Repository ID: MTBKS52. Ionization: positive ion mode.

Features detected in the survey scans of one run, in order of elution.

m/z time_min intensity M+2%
700.160 4.54 1.3e1 -
716.148 4.55 3.5e1 -
177.059 4.55 1.6e1 -
112.965 4.55 1.2e1 -
128.953 4.57 5.3e1 -
496.213 4.57 6.0e1 -
772.024 4.57 1.8e1 -
480.229 4.59 4.3e1 -
112.014 4.60 1.9e1 -
143.116 4.60 1.5e1 -
461.763 4.61 6.4e1 -
145.933 4.61 1.8e1 -
370.240 4.62 2.6e1 -
111.984 4.62 2.2e1 -
536.208 4.62 1.7e1 -
363.144 4.63 3.3e1 -
481.222 4.63 3.3e1 -
115.965 4.63 1.5e1 -
369.124 4.65 2.9e1 -
671.163 4.65 2.1e1 -
591.098 4.65 2.0e1 -
608.186 4.65 1.7e1 -
539.222 4.66 5.9e1 -
521.188 4.66 5.5e1 -
339.073 4.66 5.2e1 -
469.249 4.66 1.7e1 -
578.143 4.67 2.6e1 -
621.139 4.67 2.5e1 -
102.015 4.68 1.2e1 -
596.171 4.68 5.1e1 -
148.046 4.69 3.7e1 -
579.168 4.69 1.6e1 -
148.051 4.70 4.7e1 -
351.992 4.70 4.0e1 -
229.972 4.70 2.4e1 -
289.983 4.71 4.9e1 -
371.141 4.73 3.7e1 -
557.159 4.74 3.8e1 -
100.508 4.74 1.2e1 -
578.165 4.74 4.0e1 -
112.015 4.74 2.4e1 -
754.226 4.74 1.7e1 -
177.055 4.76 1.3e1 -
128.950 4.77 4.7e1 -
344.250 4.77 4.3e1 -
186.957 4.77 3.6e1 -
110.018 4.77 1.4e1 -
498.258 4.80 5.3e1 -
596.160 4.82 3.9e1 -
141.959 4.82 3.8e1 -
565.148 4.82 1.3e1 -
450.228 4.82 1.3e1 -
463.124 4.83 2.9e1 -
112.015 4.83 2.4e1 -
758.339 4.84 4.5e1 -
679.093 4.84 2.7e1 -
375.001 4.85 6.1e1 -
833.209 4.85 5.4e1 -
813.176 4.85 3.4e1 -
839.170 4.85 3.4e1 -
829.171 4.85 2.8e1 -
1135.173 4.85 2.1e1 -
334.982 4.85 2.0e1 -
1105.180 4.86 2.0e1 -
1624.318 4.87 3.4e1 -
211.133 4.87 3.1e1 -
1626.331 4.87 2.9e1 -
333.082 4.88 4.3e1 -
783.163 4.88 2.2e1 -
1594.316 4.89 6.0e1 -
793.179 4.89 5.6e1 -
798.157 4.89 3.8e1 -
1566.334 4.89 2.8e1 -
773.872 4.90 5.0e1 -
649.075 4.90 3.2e1 -
648.073 4.90 4.0e1 -
794.161 4.90 3.5e1 -
414.065 4.90 2.5e1 -
128.953 4.93 4.7e1 -
625.163 4.93 4.0e1 -
851.249 4.94 6.0e1 -
175.147 4.94 3.8e1 -
596.276 4.95 5.0e1 -
678.199 4.95 3.0e1 -
115.965 4.95 1.5e1 -
171.993 4.96 1.2e1 -
225.077 4.96 4.2e1 -
186.956 4.96 3.5e1 -
717.189 4.96 2.6e1 -
624.276 4.97 5.4e1 -
581.145 4.97 4.9e1 -
568.180 4.97 3.5e1 -
111.983 4.97 1.9e1 -
580.164 4.98 2.0e1 -
100.509 4.98 1.2e1 -
673.190 4.99 2.2e1 -
130.006 4.99 1.3e1 -
976.296 5.00 2.0e1 -
772.213 5.01 5.9e1 -
596.161 5.01 3.7e1 -
